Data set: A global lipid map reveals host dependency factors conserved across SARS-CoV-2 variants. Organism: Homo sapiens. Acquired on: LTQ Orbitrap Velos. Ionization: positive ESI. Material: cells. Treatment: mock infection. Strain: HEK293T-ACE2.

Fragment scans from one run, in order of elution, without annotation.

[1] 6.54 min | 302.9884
224.1025 999
223.1169 347
285.1719 220
225.0907 201
257.1564 195
267.2197 45
284.2458 34
275.2893 26
151.1481 25
247.2191 25
193.1288 22
106.8578 22

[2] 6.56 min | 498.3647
481.2129 999
341.1032 426
229.1070 178
235.0244 141
273.1395 127
102.9930 71
279.0053 39
177.0161 24
147.0403 23
185.0683 22
265.1216 21

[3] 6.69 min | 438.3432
421.2420 999
421.8614 889
227.1771 109

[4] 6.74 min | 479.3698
462.3533 999
461.2656 882
421.0786 356
283.2190 283
423.1653 259
443.2035 232
228.2189 228
296.3409 207
227.2772 178
419.0905 173
133.1074 150
285.3276 147
289.1527 139
385.1984 137

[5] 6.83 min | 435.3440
417.3353 999
373.1717 989
418.2849 424
399.2896 287
289.3457 282
295.2328 232
227.1888 164
416.3191 156
341.1476 120
397.2169 113
329.3887 106
335.4019 83
385.4390 77
333.2431 73

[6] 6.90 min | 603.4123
585.1802 999
571.2436 440
586.2840 401
484.1909 275
545.2802 163
502.3914 155
594.1874 120
527.3336 106
554.0613 80
570.5145 73
528.3885 61
568.2595 56
483.2393 55
464.1677 47

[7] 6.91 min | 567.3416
466.4945 999
549.3699 225
222.0234 121
535.3712 108
448.3236 60

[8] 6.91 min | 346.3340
216.9839 999
219.1468 723
254.2253 413
272.3273 263
329.1764 243
328.2111 234
134.9995 100
121.1362 89
81.0704 48
253.2502 44
153.1244 39
163.1880 35
310.1202 35
111.1502 34

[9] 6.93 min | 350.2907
171.1205 999
133.1047 125
143.0889 103
218.1575 72
115.0939 72
227.2014 53
135.0838 52
144.1210 28

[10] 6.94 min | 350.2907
333.1971 999
171.0660 161
218.0870 146
331.6675 29
227.2704 27

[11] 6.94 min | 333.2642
227.2012 999
273.2221 379
119.0851 57
187.8598 50
199.0472 40
222.1325 36
184.8466 35
126.0434 32
91.0539 31
161.9373 30
270.7847 30
228.0103 29
117.9402 26

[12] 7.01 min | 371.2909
259.1930 999
353.2923 489
309.3666 388
265.2909 350
129.0989 318
241.0922 209
147.0216 177
329.2378 172
354.1727 150
355.1396 148
335.1988 124
351.3877 120
158.9477 107
227.2097 100

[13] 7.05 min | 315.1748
117.0195 999
297.1683 329
193.0823 148
215.1678 46
194.9891 39
214.1709 28
121.0718 25

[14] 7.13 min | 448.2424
431.2792 999
348.7683 601
430.4201 392
439.8515 203
388.1917 198
410.4477 153
412.2496 151
325.1895 106
182.9570 94
351.7729 92
413.3229 91
340.2899 88
282.2618 74
334.3656 72

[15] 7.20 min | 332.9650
315.2051 999
227.1394 636
314.2046 491
273.1642 446
166.9571 352
122.1068 333
259.0594 285
297.2322 275
119.1041 248
255.1241 237
258.2794 199
257.3007 190
275.1889 166
274.1895 152

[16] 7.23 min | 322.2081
305.0163 999
198.0990 950
199.0799 852
106.1143 458
105.0459 410
122.0333 280
197.1163 262
121.0264 252
107.0608 110
123.1032 75
227.2265 69
226.2142 65

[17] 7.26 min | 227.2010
209.2115 999
165.1575 635
133.0885 279
191.1642 211
171.1458 190
139.0267 125
168.1624 86
210.1523 83
185.1924 69
196.7755 65
167.1207 59
183.2191 54
135.1511 51
83.1059 46

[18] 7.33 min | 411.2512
411.2549 999
306.1910 561
393.2840 474
291.2093 426
383.3902 169
394.1630 157
281.1312 152
158.1129 145
353.2527 123
290.1408 114
349.2489 88
271.2059 87
369.3379 82
355.1003 80

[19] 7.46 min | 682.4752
665.3879 999
255.1431 431
664.5119 109

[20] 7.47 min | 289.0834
253.2425 999
255.1183 209
271.2067 100
227.2007 76
272.1286 70
106.1414 34
191.1970 28
145.1202 24
88.1218 21

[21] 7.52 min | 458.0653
291.0793 999
289.0838 891
290.0875 260
207.0055 207
209.0004 175
255.0949 83
415.2209 66
182.0088 45
154.0694 37
254.2868 30
274.0531 30
292.0889 29
193.9898 29
143.1013 29

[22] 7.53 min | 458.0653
291.0071 999
289.0033 862
441.2527 342
290.0462 260
440.3277 86
439.2932 67
398.3302 67
415.2397 54
399.2195 39
396.1963 26
229.1156 23

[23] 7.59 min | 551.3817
146.9822 999
492.3091 981
346.3343 505
551.3827 248
368.3161 48
104.1072 25

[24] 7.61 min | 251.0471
236.1689 999
209.1934 969
191.0065 714
223.1728 607
137.1397 525
117.1018 470
195.1284 407
210.1523 407
177.0068 327
233.9909 241
149.0869 215
135.0995 185
145.1893 173
165.1725 151

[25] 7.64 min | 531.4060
184.0739 999
185.0775 400
186.0782 280
104.1072 48
513.3992 25

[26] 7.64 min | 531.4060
513.3764 999
184.0043 865
184.9915 374
185.9886 267
512.5578 74
511.3521 36

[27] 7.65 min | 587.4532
569.3438 999
529.4391 519
346.3484 361
567.3555 335
570.2985 331
482.2508 157
483.2794 144
531.2843 144
544.6884 111
552.4002 107
575.7775 102
465.8791 98
551.3821 92
313.3191 88

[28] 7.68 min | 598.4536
581.4084 999
255.1945 410
582.0316 391
387.2353 22

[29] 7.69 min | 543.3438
283.3210 999
215.0405 593
284.2513 408
534.9943 287
485.3407 224
525.2689 198
491.5144 188
526.4460 143
436.8525 117
216.1067 77
376.1638 73
295.7166 70
328.2889 68
500.3654 59

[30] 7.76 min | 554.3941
537.7125 999
255.2179 276
536.8284 156

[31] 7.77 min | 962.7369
945.5601 999
231.1066 350
289.0492 289
944.5525 212
347.1664 163
407.1476 122
581.3285 120
233.0410 115
405.3018 100
465.3451 84
291.1880 59
367.2922 57
943.8119 57
657.4692 46

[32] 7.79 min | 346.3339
272.3065 999
254.3116 537
135.0939 254
121.0515 199
328.3003 185
149.0842 115
95.0773 110
97.1114 87
253.2835 83
158.1847 81
172.1962 72
136.0858 64
93.0921 63
139.1617 57

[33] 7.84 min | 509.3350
466.2928 999
346.3338 944
164.0086 699
120.9662 520
509.3372 137
368.3158 117
145.9980 48
195.0035 38
448.2818 22

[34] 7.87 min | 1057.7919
529.4007 999
184.0740 861
104.1072 579
530.4042 178
511.3905 145
185.0775 28
258.1110 27
512.3939 25
346.3343 23
105.1105 20

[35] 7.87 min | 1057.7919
529.6197 999
632.4478 154
511.3691 117
528.6165 52
543.3609 44

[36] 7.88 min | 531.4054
513.4033 999
512.4384 529
184.0392 335
185.0181 134
186.0173 68
511.4230 41
514.0660 26

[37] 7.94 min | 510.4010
452.3169 999
256.2362 927
255.2328 616
163.0161 250
453.3203 221
125.0002 124
181.0268 111
184.0740 83
257.2389 53
272.2975 41
133.0864 38
316.3236 32
451.5162 23
453.1194 23

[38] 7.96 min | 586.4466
528.3109 999
283.1859 831
568.5475 827
569.3896 688
577.4922 270
227.1915 180
284.2941 173
419.2371 169
574.5373 132
551.2587 122
483.3194 118
317.1873 112
403.4788 101
545.5577 95

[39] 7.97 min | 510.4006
493.3260 999
493.9380 888
255.2392 242
452.3525 36
451.3679 21

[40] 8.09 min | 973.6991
487.2972 999
469.2736 174
346.2993 163
486.3687 65
488.3144 31

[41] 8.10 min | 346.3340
272.2781 999
254.2820 563
135.0595 432
121.0894 263
328.3145 223
149.0835 176
81.1009 158
163.1608 141
109.0850 141
93.0430 118
270.2700 116
159.0482 112
123.1570 105
97.0933 105

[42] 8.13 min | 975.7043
488.3708 999
487.3709 732
489.3544 683
347.3224 153
470.3451 150
469.3406 130
346.4124 112
471.2799 80
348.3235 41

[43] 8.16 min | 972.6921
487.3145 999
486.3389 998
468.2646 181
345.3486 160
469.2883 157
346.3299 140
485.4303 53
426.4373 22

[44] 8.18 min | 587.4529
529.3619 999
576.1113 265
569.4056 222
527.0021 129
464.2254 87
386.4273 72
261.1352 67
315.9616 65
421.4511 63
427.7659 61
331.1680 60
373.1790 46
418.3035 46
578.9117 45

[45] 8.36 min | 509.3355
466.3273 999
448.3086 928
491.3519 161
448.9208 46

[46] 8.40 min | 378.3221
255.2324 999
211.1123 144
133.0656 75
167.9955 66
318.0235 34
343.9078 32
132.0893 31
225.7788 31
100.1122 31
311.0590 30
346.9424 29
137.0829 28

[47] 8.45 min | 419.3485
401.3133 999
383.3836 926
355.3593 542
317.3393 469
387.2902 446
363.2361 396
361.2247 344
402.1350 319
360.3157 273
265.2923 272
417.1581 266
259.1649 263
181.1063 226
373.2617 220

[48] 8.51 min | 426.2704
303.1717 999
302.1556 781
226.1174 390
227.0975 205
301.2372 129
225.0710 116
331.2392 107
105.0211 77
106.1085 65
330.2772 63

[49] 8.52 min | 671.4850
399.3437 999
566.3684 358
504.3921 333
653.5914 317
227.1895 180
639.6534 149
551.3415 144
611.7748 123
556.5696 110
400.1920 99
199.1357 95
365.1891 92
613.4448 84
576.9319 77

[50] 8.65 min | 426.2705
105.0701 999
106.0735 711
107.0770 114
303.1688 73
331.1987 58
424.2532 55
226.1317 45
370.1615 43
252.1494 42
274.9354 37
216.7668 35
360.1505 35
345.9782 35
180.0621 34

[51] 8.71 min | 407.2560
164.9802 999
126.9514 661
182.9999 315
108.9761 163
281.1805 123
392.2199 109
168.9969 94
225.2620 85
389.2984 49
95.0947 31
240.2112 26
329.2762 26
302.1082 23
113.0198 23

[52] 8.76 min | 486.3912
443.2548 999
176.9933 165
145.9982 39
425.2409 37
195.0038 30
443.1973 23
123.0616 21
208.9980 20

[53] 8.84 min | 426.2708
105.0701 999
106.0735 764
107.0765 129
331.1977 108
312.1919 65
303.1641 64
226.1307 60
330.1942 56
252.1460 53
286.1764 36
319.1989 33
289.7163 31
387.4262 31
348.1566 29

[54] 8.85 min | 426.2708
303.1299 999
302.1340 741
226.0511 348
227.0988 185
301.1555 177
225.0914 139
331.1608 106
105.0589 75
409.3493 60
106.0412 58
330.2089 52
385.2225 48
408.3448 46
366.2034 43

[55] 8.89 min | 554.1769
511.2624 999
387.3027 480
536.5349 179
518.1107 157
537.4392 139
493.2852 117
496.2778 114
195.0975 106
175.0927 104
386.3084 103
199.0568 93
281.1649 62
237.1190 59
494.1903 59

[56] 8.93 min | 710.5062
693.4973 999
283.2029 612
692.8011 173

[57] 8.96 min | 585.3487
418.2896 999
568.4702 904
313.2272 895
567.3824 847
386.2878 429
372.2589 376
329.0983 356
526.9410 300
347.3078 292
549.3855 265
311.2705 258
371.2547 220
501.4388 196
480.3271 175

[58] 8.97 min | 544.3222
391.1970 999
526.2869 529
527.3077 375
283.2223 98
484.3606 94
509.3660 70
486.2335 65
377.3668 56
508.3350 54
459.2693 54
390.3203 51
375.6770 49
485.2718 49
329.1536 45

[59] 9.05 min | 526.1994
391.2397 999
403.1826 545
509.3486 429
508.4483 387
287.1619 384
327.1711 315
507.4390 300
184.0247 229
468.1960 216
185.0604 155
423.1875 95
317.3127 79
464.2631 70
466.5422 60

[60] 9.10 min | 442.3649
425.1761 999
401.2094 142
382.1017 141
424.3528 87
99.1062 68
383.1790 45
384.1331 30
442.3642 26
309.2520 26
400.2896 23

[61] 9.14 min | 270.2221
270.2224 999
158.1542 20

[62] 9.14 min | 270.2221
252.1476 999
253.1294 900
158.0917 367
211.1702 366
235.1519 340
226.1399 304
211.8843 267
177.0591 170
186.1374 133
174.0664 120
209.1599 96
238.1719 96
234.2924 95
217.1645 94

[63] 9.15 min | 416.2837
381.2442 999
399.2284 240
380.1699 176
398.3216 106
330.2477 69
374.3720 38
310.2940 31
356.3705 21

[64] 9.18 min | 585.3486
568.5237 999
567.4693 423
311.2915 302
524.9923 285
372.2489 251
449.1210 189
303.1596 189
544.2043 185
576.7662 169
527.3858 137
434.3411 113
470.2724 111
513.4505 110
371.2314 109

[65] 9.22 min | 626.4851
609.4299 999
610.0373 447
283.2470 387
415.2784 22

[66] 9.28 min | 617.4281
585.4583 999
599.2977 289
600.1891 234
559.2891 220
379.2197 147
598.4113 145
481.0748 134
532.1521 127
558.5303 122
519.3702 114
574.4061 110
467.4487 87
572.4941 84
535.0602 82

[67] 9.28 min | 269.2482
269.2483 999
104.9928 6

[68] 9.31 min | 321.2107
321.2107 999
105.0701 7

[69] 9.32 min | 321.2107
303.2936 999
198.1323 879
304.2723 826
197.1031 644
105.0926 299
106.1075 253
121.0849 218
149.0864 139
265.1295 116
233.0613 112
223.1877 111
282.3221 92
279.9685 87
293.2343 84

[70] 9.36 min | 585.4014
568.4826 999
284.2773 138
311.2035 125
576.8036 122
567.2921 100
283.3355 68
285.2938 41
524.3011 30
527.4858 28
566.5285 27
533.8884 25
546.2479 24
372.2734 24
286.2495 23

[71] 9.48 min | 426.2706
130.9946 999
132.0314 906
104.9893 400
210.0642 262
106.0227 213
209.0952 156
133.0346 149
303.0976 143
302.1540 141
200.0317 127
211.0462 125
226.0807 122
252.1159 119
409.2029 118

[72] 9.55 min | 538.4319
521.7106 999
283.3129 246
520.5209 104

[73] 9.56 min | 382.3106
364.2869 999
300.2532 666
322.2966 324
365.2867 299
350.3452 289
327.1445 157
323.2433 143
301.2228 108
352.3162 91
347.2428 75
341.3723 73
324.2380 69
247.1058 65
159.1609 65

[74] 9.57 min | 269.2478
269.2484 999
268.2070 101
269.2119 29
269.2277 24
268.3005 22
269.3001 14
269.1185 13
269.1935 7
268.1141 5

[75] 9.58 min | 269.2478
251.2430 999
233.2447 243
187.1115 159
252.1977 157
227.2361 151
211.1474 145
177.1363 143
143.0664 132
137.1778 83
241.2532 77
185.0974 72
199.1281 68
135.0774 67
210.2674 63

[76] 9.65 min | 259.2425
259.2463 999
135.1169 355
149.1326 225
177.1645 162
109.1012 141
125.1328 120
163.1486 106
203.1801 100
123.1172 90
175.1487 87
121.1013 60
137.1338 55
189.1652 53
161.1329 34

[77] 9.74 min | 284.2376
284.2390 999
284.2965 827
284.2677 292
283.2630 220
283.2260 93
284.1449 47
284.2121 17
284.3299 16
284.1908 10
284.1799 9

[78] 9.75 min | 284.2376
267.2301 999
266.1915 528
249.2601 276
157.0377 90
151.1864 79
228.2720 66
248.2051 51
242.1859 48
198.1757 48
136.1395 47
177.7996 46
238.1882 44
213.1907 41
214.1035 40

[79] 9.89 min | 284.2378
284.2384 999
284.2950 742
284.2669 116
283.2620 96
283.2258 74
284.1450 43
284.1783 8
284.0571 8

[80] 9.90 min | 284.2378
267.3105 999
111.1338 84
248.1965 69
256.2250 59
242.2585 57
228.1920 55
213.2319 50
193.9664 48
137.1486 46
224.2221 44
247.2833 40
264.3264 38
151.1522 34
172.1694 34

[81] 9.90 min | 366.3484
284.2004 999
244.0927 572
193.8417 546
207.9243 508
112.0805 507
173.7841 502

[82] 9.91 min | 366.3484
349.2807 999
348.2668 987
284.2021 501
331.3438 443
307.2744 182
205.2334 143
226.1737 141
282.1424 136
216.0086 131
338.1068 125
212.2289 104
273.2253 102
295.9106 102
254.2304 102

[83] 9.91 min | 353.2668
335.2407 999
279.2487 294
295.1529 283
336.1941 214
276.1429 180
172.1433 157
317.3781 151
293.2224 142
318.3803 139
271.3215 112
211.1719 108
123.0276 106
121.0191 106
243.1482 104

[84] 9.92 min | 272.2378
272.2382 999
271.2258 118
272.1450 88
272.0632 29
271.2829 28
272.2926 23
272.2606 14
272.1843 11
271.1335 10
272.2823 9
272.1130 9

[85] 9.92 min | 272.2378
212.0122 999
254.2672 587
255.1339 555
230.1376 145
154.0515 114
244.1542 59
160.1717 56
225.2099 48
253.1880 41
149.1591 40
178.0084 39
123.1555 38
158.0844 32
168.0879 32

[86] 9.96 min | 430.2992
395.0841 999
283.1924 835
370.1732 125
413.3083 94
348.9924 84
344.2143 82
342.0394 75
389.2430 65
393.7489 63
296.3286 60
129.9633 41
192.1212 41
309.1790 27
411.4953 21

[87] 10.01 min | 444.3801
386.3329 999
370.3117 201
403.3494 183
426.3541 173
427.4157 114
278.2642 98
325.3958 89
384.2932 89
409.4261 86
323.3851 73
307.1790 60
285.1906 59
435.4748 56
311.1195 49

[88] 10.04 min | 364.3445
272.3002 999
290.2820 614
346.3445 520
254.2957 167
345.3754 158
253.2916 69
289.3571 60
270.3003 28

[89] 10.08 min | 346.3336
272.2544 999
254.2581 305
271.2594 278
290.2464 161
253.2387 113
135.0750 60
121.1275 58
328.2784 57
136.0560 34
97.0866 29
270.2619 29
95.0972 27
158.1594 25
123.1145 25

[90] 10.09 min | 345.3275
271.2820 999
253.2578 289
270.2819 221
289.2843 200
252.2717 74
327.3215 60
135.0740 47
121.0279 35
136.1616 31
149.0356 28
269.3093 26
97.1147 26
309.3595 23
171.2021 22

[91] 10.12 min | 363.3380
271.2542 999
289.2899 633
345.3594 585
270.2615 250
253.2672 208
344.3232 195
247.0625 103
252.2094 84
288.3609 63
99.1003 43
148.9856 30
269.2189 27
